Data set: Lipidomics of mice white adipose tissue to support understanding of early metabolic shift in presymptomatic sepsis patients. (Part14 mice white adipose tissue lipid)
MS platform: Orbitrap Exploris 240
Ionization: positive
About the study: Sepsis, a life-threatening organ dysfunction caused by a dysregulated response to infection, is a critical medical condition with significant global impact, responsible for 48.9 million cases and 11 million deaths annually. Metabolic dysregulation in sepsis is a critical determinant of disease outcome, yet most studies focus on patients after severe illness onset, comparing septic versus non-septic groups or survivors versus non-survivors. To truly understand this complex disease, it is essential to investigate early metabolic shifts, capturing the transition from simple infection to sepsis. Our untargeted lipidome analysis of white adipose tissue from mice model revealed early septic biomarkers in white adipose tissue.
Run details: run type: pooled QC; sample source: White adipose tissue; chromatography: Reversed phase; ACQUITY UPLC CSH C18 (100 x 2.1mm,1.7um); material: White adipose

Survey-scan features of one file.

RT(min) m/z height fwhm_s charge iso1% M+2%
7.03 1042.279 1.8e6 12 1 96 86
7.03 1014.247 1.7e6 13 1 97 82
7.03 938.253 1.4e6 15 1 76 -
7.03 966.279 8.9e5 8 1 91 -
7.04 738.647 6.4e6 8 1 45 12
7.04 986.216 6.1e6 13 1 88 83
7.04 1074.287 1.5e6 14 1 98 93
7.05 694.598 6.0e5 8 1 43 -
7.08 832.585 7.2e6 15 - - -
7.08 744.553 3.1e6 8 1 46 14
7.08 648.521 7.3e5 6 1 43 -
7.09 620.489 1.3e6 7 1 51 11
7.09 592.494 9.4e5 8 1 45 12
7.09 580.192 6.5e5 7 1 58 33
7.09 676.552 6.0e5 6 1 55 -
7.10 686.219 7.7e6 9 1 65 50
7.11 702.542 7.8e5 8 - - -
7.12 836.544 4.0e6 10 1 53 -
7.12 804.266 6.6e5 23 - - -
7.13 729.589 9.8e5 8 1 60 -
7.13 1061.234 8.7e5 7 - - -
7.13 820.169 6.7e5 11 - - -
7.13 896.165 6.3e5 6 - - -
7.14 1062.230 1.0e6 7 - - -
7.14 897.165 6.7e5 5 1 77 -
7.15 748.185 1.2e6 9 - - -
7.15 792.592 7.2e5 7 - - -
7.16 1060.232 1.0e6 7 - - -
7.16 840.194 5.8e5 5 - - -
7.17 750.215 9.2e5 8 - - -
7.19 758.277 2.3e6 7 1 68 42
7.19 722.512 1.4e6 10 - - -
7.20 429.089 5.1e6 7 1 38 21
7.20 359.029 3.6e6 7 - - -
7.20 445.120 2.5e6 8 - - -
7.20 299.062 2.4e6 8 - - -
7.20 672.496 1.4e6 12 1 58 -
7.20 752.562 1.2e6 7 - - -
7.20 519.139 1.1e6 8 - - -
7.20 684.204 1.0e6 10 - - -
7.20 341.018 6.9e5 6 - - -
7.21 355.070 4.2e6 7 1 24 17
7.21 771.275 2.1e6 7 - - -
7.21 785.284 1.8e6 8 - - -
7.21 729.236 1.3e6 5 - - -
7.21 268.979 1.2e6 8 - - -
7.21 770.278 9.0e5 6 - - -
7.22 836.199 4.7e6 11 - - -
7.22 203.086 2.0e6 7 - - -
7.22 651.146 1.6e6 7 1 60 -
7.22 285.010 9.5e5 7 - - -
7.22 749.216 8.5e5 7 - - -
7.22 227.452 8.4e5 8 - - -
7.22 795.275 5.8e5 8 - - -
7.23 786.311 7.6e6 8 1 67 58
7.23 765.192 3.5e6 8 1 75 54
7.23 838.200 2.6e6 12 1 68 -
7.23 446.121 1.3e6 7 - - -
7.23 804.324 1.3e6 6 - - -
7.23 447.119 9.4e5 5 - - -
7.23 360.029 9.0e5 7 - - -
7.23 300.062 6.2e5 8 - - -
7.23 308.026 6.2e5 7 - - -
7.23 893.258 6.1e5 8 - - -
7.23 528.500 5.6e5 6 - - -
7.24 754.534 2.5e6 8 1 36 -
7.24 864.231 1.5e6 8 1 61 -
7.24 820.280 9.6e5 47 1 51 -
7.24 941.233 8.9e5 8 1 85 -
7.24 225.043 8.7e5 8 - - -
7.24 582.473 7.2e5 7 - - -
7.24 751.212 7.2e5 6 - - -
7.24 361.025 5.8e5 8 - - -
7.25 373.098 7.3e5 14 - - -
7.26 837.199 3.2e6 13 - - -
7.26 816.264 2.0e6 7 - - -
7.26 817.266 1.8e6 6 - - -
7.27 912.207 2.5e6 10 1 73 -
7.27 968.260 2.4e6 5 1 65 56
7.27 734.515 1.3e6 8 - - -
7.27 866.227 7.9e5 5 - - -
7.27 840.195 7.2e5 5 - - -
7.27 820.170 6.5e5 12 - - -
7.28 911.219 2.2e6 7 - - -
7.28 819.279 1.1e6 51 - - -
7.29 910.219 2.2e6 7 - - -
7.29 940.231 1.1e6 9 - - -
7.32 906.315 1.8e6 21 - - -
7.32 815.212 5.7e5 7 - - -
7.33 907.313 1.8e6 20 1 70 40
7.34 904.591 7.7e6 7 1 54 17
7.34 909.545 8.3e5 9 1 52 -
7.34 881.283 7.3e5 7 1 49 -
7.35 1000.267 2.7e6 8 1 89 89
7.35 887.564 1.7e6 7 1 49 19
7.35 627.536 1.1e6 7 1 48 -
7.36 1074.289 1.3e6 6 1 75 84
7.36 892.302 9.7e5 43 1 81 68
7.36 651.438 9.5e5 5 1 35 -
7.37 630.510 1.9e6 6 1 43 14
7.37 820.526 1.6e6 7 1 52 28
7.37 770.568 1.1e6 16 1 51 -
7.37 635.465 9.9e5 6 1 41 -
7.38 804.551 6.9e6 7 1 50 -
7.38 862.288 4.6e6 7 1 85 74
7.40 866.525 5.8e5 8 1 50 -
7.42 672.497 2.1e6 10 1 43 11
7.44 806.263 7.2e5 9 1 50 -
7.44 762.530 6.8e5 10 1 49 -
7.45 805.266 8.1e5 10 - - -
7.45 678.569 6.1e5 5 1 40 25
7.46 650.536 7.7e5 7 1 48 -
7.47 722.513 1.6e6 10 1 45 -
7.47 748.528 1.1e6 8 1 54 26
7.47 1063.219 7.6e5 18 - - -
7.48 1064.218 8.6e5 25 - - -
7.48 559.434 6.5e5 5 1 34 -
7.49 554.478 1.0e6 7 1 47 -
7.49 582.473 8.1e5 7 1 41 -
7.50 815.214 6.6e5 9 - - -
7.52 659.527 6.5e5 5 - - -
7.53 761.130 9.5e5 5 - - -
7.54 819.266 5.7e6 8 - - -
7.54 899.275 1.2e6 9 1 42 -
7.54 821.262 1.2e6 7 - - -
7.54 868.242 1.1e6 9 1 68 -
7.54 862.181 9.9e5 7 - - -
7.54 707.598 7.7e5 8 - - -
7.54 754.575 5.6e5 8 - - -
7.56 788.233 3.4e6 8 1 68 53
7.56 879.242 3.3e6 8 - - -
7.56 835.218 1.4e6 8 - - -
7.56 859.230 1.2e6 7 1 51 27
7.56 727.143 6.9e5 7 1 72 -
7.56 858.131 6.3e5 10 - - -
7.57 864.230 3.0e6 8 1 79 89
7.57 704.559 1.0e6 9 - - -
7.57 762.129 6.4e5 4 - - -
7.58 878.241 3.2e6 8 - - -
7.58 893.256 2.3e6 8 - - -
7.58 834.220 1.6e6 8 - - -
7.58 802.161 1.4e6 9 - - -
7.58 803.162 1.2e6 8 1 58 -
7.58 972.166 8.6e5 9 1 76 73
7.58 841.154 7.7e5 8 1 85 84
7.58 203.081 7.4e5 16 - - -
7.58 766.564 6.6e5 6 - - -
7.58 854.144 5.9e5 5 - - -
7.59 705.592 5.0e6 8 1 45 -
7.59 912.200 2.5e6 9 1 77 70
7.59 892.257 1.9e6 6 - - -
7.59 518.493 1.3e6 7 1 50 -
7.59 823.173 7.7e5 8 1 53 -
7.60 536.504 2.1e6 7 1 38 -
7.60 820.586 7.8e5 8 1 55 -
7.60 729.123 6.4e5 6 - - -
7.61 790.537 6.0e6 9 1 57 16
7.61 830.567 6.9e5 8 - - -
7.61 556.174 6.2e5 44 - - -
7.62 1061.236 1.4e6 8 1 99 88
7.62 1060.236 1.2e6 8 - - -
7.62 728.558 6.7e5 10 - - -
7.62 859.129 5.7e5 8 - - -
7.63 801.160 1.7e6 14 - - -
7.63 609.593 6.1e5 8 - - -
7.65 812.545 3.6e6 9 1 55 17
7.65 759.663 9.6e5 10 - - -
7.67 832.295 2.1e6 9 - - -
7.67 712.204 1.4e6 8 1 65 30
7.67 842.522 1.1e6 10 1 53 -
7.67 727.164 1.0e6 8 1 32 -
7.67 766.575 9.9e5 8 - - -
7.67 810.261 7.8e5 8 - - -
7.68 986.219 1.7e6 13 1 85 88
7.68 725.165 1.6e6 8 - - -
7.68 652.550 1.4e6 8 1 41 -
7.68 796.525 1.3e6 8 1 64 28
7.68 579.105 9.6e5 8 1 58 -
7.68 831.658 6.3e5 8 1 65 -
7.68 563.075 5.8e5 9 - - -
7.70 797.162 8.2e6 8 1 72 68
7.70 781.187 7.5e6 9 1 76 59
7.70 790.575 6.9e6 8 1 56 -
7.70 780.552 5.9e6 8 1 46 -
7.70 802.247 2.5e6 7 - - -
7.70 758.223 2.4e6 8 1 70 -
7.70 686.182 1.9e6 9 1 70 61
7.70 711.204 1.7e6 8 - - -
7.70 834.295 1.4e6 9 - - -
7.70 720.553 9.5e5 8 1 43 -
7.70 660.496 7.7e5 8 - - -
7.70 770.569 5.7e5 10 - - -
7.71 862.287 2.3e6 10 1 84 71
7.71 803.249 2.1e6 8 - - -
7.71 762.581 1.3e6 8 - - -
7.71 726.164 1.2e6 7 - - -
7.72 668.176 1.2e6 9 - - -
7.72 838.560 7.0e5 8 1 49 -
7.73 790.248 1.8e6 8 1 68 60
7.73 833.295 1.7e6 9 - - -
7.74 650.535 1.5e6 7 1 42 -
7.74 985.236 9.0e5 19 - - -
7.74 835.293 7.8e5 8 1 42 -
7.76 667.177 1.6e6 8 - - -
7.77 736.585 1.7e6 8 1 47 -
7.77 984.236 8.2e5 10 - - -
7.77 655.492 6.4e5 7 - - -
7.78 690.507 1.5e6 9 1 41 14
7.79 1000.269 1.3e6 10 1 99 -
7.80 852.249 5.6e6 5 1 57 -
7.82 1003.267 7.5e5 8 1 53 -
7.83 710.512 1.4e6 10 1 51 21
7.84 688.218 2.7e6 12 1 49 21
7.84 906.313 1.2e6 8 1 78 -
7.84 1074.287 1.1e6 9 1 93 74
7.85 686.219 5.2e6 12 - - -
7.85 580.494 1.3e6 13 1 35 -
7.85 879.286 7.6e5 10 - - -
7.86 742.283 2.3e6 8 1 74 -
7.87 721.163 1.4e6 7 1 61 56
7.87 714.251 9.6e5 9 - - -
7.87 715.250 7.3e5 9 - - -
7.87 716.249 5.9e5 8 1 45 -
7.88 968.258 1.9e6 8 1 86 71
7.88 717.591 9.7e5 8 1 37 -
7.88 727.246 6.9e5 6 - - -
7.89 908.293 5.3e6 8 1 83 76
7.89 447.118 5.8e5 10 - - -
7.90 880.261 8.0e6 7 1 81 66
7.90 912.197 4.0e6 8 1 89 72
7.90 593.158 3.5e6 8 1 60 34
7.90 894.277 3.2e6 8 1 86 74
7.90 690.543 3.1e6 9 1 41 17
7.90 940.228 2.1e6 7 1 70 63
7.90 857.184 1.4e6 8 1 82 83
7.90 817.191 1.3e6 7 - - -
7.90 784.621 1.3e6 6 1 45 -
7.90 818.195 1.1e6 8 - - -
7.90 657.506 8.5e5 8 - - -
7.90 468.337 6.3e5 8 - - -
7.90 709.617 6.1e5 7 - - -
7.91 430.380 4.7e6 8 1 32 6
7.91 429.373 3.0e6 9 - - -
7.91 652.551 1.9e6 7 1 40 -
7.91 834.600 1.7e6 9 - - -
7.91 680.583 1.0e6 7 1 38 -
7.91 819.191 9.4e5 7 - - -
7.91 954.242 8.3e5 6 1 72 78
7.92 873.159 1.6e6 8 1 76 70
7.92 820.586 9.0e5 8 1 60 -
7.94 806.568 2.2e6 10 1 53 -
7.94 708.613 1.0e6 7 - - -
7.94 452.363 9.9e5 8 1 40 -
7.94 971.260 9.5e5 8 1 61 -
7.95 788.543 2.1e6 9 1 50 -
7.95 835.605 9.9e5 8 - - -
7.96 788.594 6.0e5 8 - - -
7.97 892.301 8.5e5 20 - - -
7.97 1045.205 7.1e5 4 - - -
7.98 1064.213 1.0e6 8 - - -
7.98 747.574 8.6e5 4 - - -
8.00 717.524 9.3e5 3 - - -
8.01 720.554 4.0e6 8 - - -
8.01 1220.199 3.6e6 7 1 79 85
8.02 1167.133 2.0e6 9 - - -
8.03 1224.198 2.8e6 4 - - -
8.03 977.283 2.4e6 7 - - -
8.03 716.523 2.3e6 5 - - -
8.04 819.210 2.8e6 7 - - -
8.04 721.557 1.8e6 9 - - -
8.05 965.297 8.2e6 10 - - -
8.05 268.978 8.2e6 10 - - -
8.05 445.120 6.0e6 8 - - -
8.05 1164.136 2.8e6 8 - - -
8.05 227.450 2.3e6 11 - - -
8.05 269.978 2.3e6 11 - - -
8.05 231.563 2.2e6 8 - - -
8.06 926.425 6.6e6 10 - - -
8.06 925.114 6.3e6 8 1 85 -
8.06 285.009 6.1e6 10 - - -
8.06 980.268 2.6e6 3 - - -
8.06 431.086 2.4e6 6 - - -
8.06 373.098 1.8e6 6 - - -
8.06 911.248 1.8e6 7 - - -
8.08 429.089 7.3e6 9 - - -
8.08 225.043 6.3e6 8 - - -
8.08 231.071 4.5e6 10 - - -
8.08 958.296 3.7e6 12 - - -
8.08 231.571 3.5e6 9 - - -
8.08 975.280 2.9e6 9 1 64 -
8.08 223.064 2.8e6 10 - - -
8.08 747.171 2.2e6 5 - - -
8.08 341.018 2.2e6 10 - - -
8.09 951.283 7.9e6 10 - - -
8.09 909.246 3.9e6 8 - - -
8.09 950.283 3.7e6 8 - - -
8.09 986.331 3.4e6 11 - - -
8.09 932.215 3.3e6 7 1 76 -
8.09 940.286 3.2e6 9 1 65 -
8.09 266.999 2.8e6 8 - - -
8.09 231.063 2.5e6 10 - - -
8.09 231.820 2.3e6 10 - - -
8.09 971.312 2.2e6 12 - - -
8.09 248.059 1.9e6 9 - - -
8.09 231.192 1.5e6 8 - - -
8.10 854.248 7.1e6 5 - - -
8.10 430.089 4.1e6 6 - - -
8.10 446.121 3.3e6 9 - - -
8.10 519.138 2.9e6 8 - - -
8.10 231.314 2.2e6 11 - - -
8.10 297.082 2.2e6 10 - - -
8.10 231.442 1.9e6 7 - - -
8.10 463.131 1.6e6 8 - - -
8.10 231.814 1.3e6 12 - - -
8.11 817.214 7.7e6 8 1 56 -
8.11 308.026 4.0e6 10 - - -
8.11 878.283 3.6e6 10 1 59 -
8.11 231.321 3.1e6 10 - - -
8.11 227.022 2.5e6 10 - - -
8.11 792.591 2.5e6 10 - - -
8.12 833.223 6.2e6 7 - - -
8.12 203.081 5.1e6 10 - - -
8.12 939.286 4.2e6 10 - - -
8.12 300.062 2.6e6 10 - - -
8.12 762.199 2.3e6 5 - - -
8.12 959.295 1.4e6 6 - - -
8.14 780.551 2.0e6 5 - - -
8.15 834.224 5.5e6 10 1 73 -
8.15 938.286 4.4e6 11 - - -
8.15 703.213 2.7e6 16 - - -
8.15 793.592 2.1e6 8 - - -
8.16 717.563 4.7e6 10 - - -
8.16 702.211 3.4e6 20 - - -
8.20 796.584 2.1e6 8 - - -
8.21 704.211 2.0e6 14 - - -
8.21 744.260 1.9e6 39 - - -
8.21 878.244 1.5e6 8 - - -
8.21 727.144 9.8e5 6 1 64 -
8.21 555.177 8.1e5 79 - - -
8.21 670.153 7.8e5 12 - - -
8.22 692.559 6.2e6 10 1 42 -
8.22 745.152 5.2e6 5 1 71 61
8.22 752.607 4.2e6 9 - - -
8.22 885.259 2.9e6 9 1 35 -
8.22 879.244 2.2e6 7 - - -
8.22 782.567 9.4e5 6 - - -
8.22 869.246 5.8e5 6 - - -
8.23 745.261 1.6e6 36 1 71 -
8.23 837.212 9.4e5 10 - - -
8.23 775.595 8.2e5 8 - - -
8.23 923.309 7.7e5 5 - - -
8.25 671.242 6.5e5 68 - - -
8.25 732.552 6.4e5 12 - - -
8.26 884.259 6.4e6 9 - - -
8.26 866.246 1.8e6 6 1 61 49
8.26 630.193 1.2e6 83 1 41 -
8.26 818.606 1.0e6 8 1 75 -
8.26 1000.274 8.3e5 10 - - -
8.26 770.569 7.2e5 8 - - -
8.27 808.585 7.0e6 10 1 57 -
8.27 810.600 3.5e6 13 1 54 19
8.27 629.196 1.6e6 80 - - -
8.27 705.213 1.0e6 14 - - -
8.27 1196.166 6.4e5 8 - - -
8.28 1220.200 3.1e6 10 - - -
8.29 1164.137 6.9e6 8 1 102 108
8.29 1221.200 4.1e6 9 1 95 71
8.30 988.215 1.5e6 15 1 69 -
8.30 1192.167 1.3e6 7 1 99 -
8.30 1225.197 1.1e6 7 - - -
8.30 941.286 7.1e5 8 1 78 -
8.30 1207.184 6.8e5 7 1 110 73
8.30 1001.274 6.3e5 10 - - -
8.31 670.242 8.8e5 54 - - -
8.32 722.273 9.1e5 8 1 70 44
8.32 806.567 7.6e5 12 - - -
8.32 1043.279 6.1e5 25 1 84 -
8.34 804.265 5.4e6 8 1 70 61
8.34 1104.171 5.1e6 10 1 97 105
8.34 987.219 1.7e6 16 - - -
8.34 797.162 1.3e6 8 1 71 64
8.34 724.528 1.3e6 8 1 45 -
8.34 669.154 6.9e5 8 - - -
8.34 834.294 6.4e5 7 1 60 -
8.34 1134.198 6.2e5 8 1 76 -
8.35 1132.201 6.6e5 9 - - -
8.36 781.187 1.2e6 8 1 68 51
8.37 986.220 1.8e6 15 - - -
8.37 1160.232 1.4e6 8 1 114 -
8.37 984.236 1.2e6 12 1 90 -
8.37 832.295 1.1e6 8 1 64 -
8.37 808.262 8.6e5 8 1 39 -
8.37 770.509 8.5e5 9 1 59 -
8.38 596.489 4.6e6 9 1 45 10
8.38 601.444 2.0e6 8 1 48 -
8.38 617.418 1.8e6 8 1 34 -
8.38 966.280 1.8e6 7 1 84 -
8.38 1133.202 7.7e5 9 - - -
8.38 1042.281 6.3e5 22 - - -
8.39 624.520 2.0e6 8 1 37 15
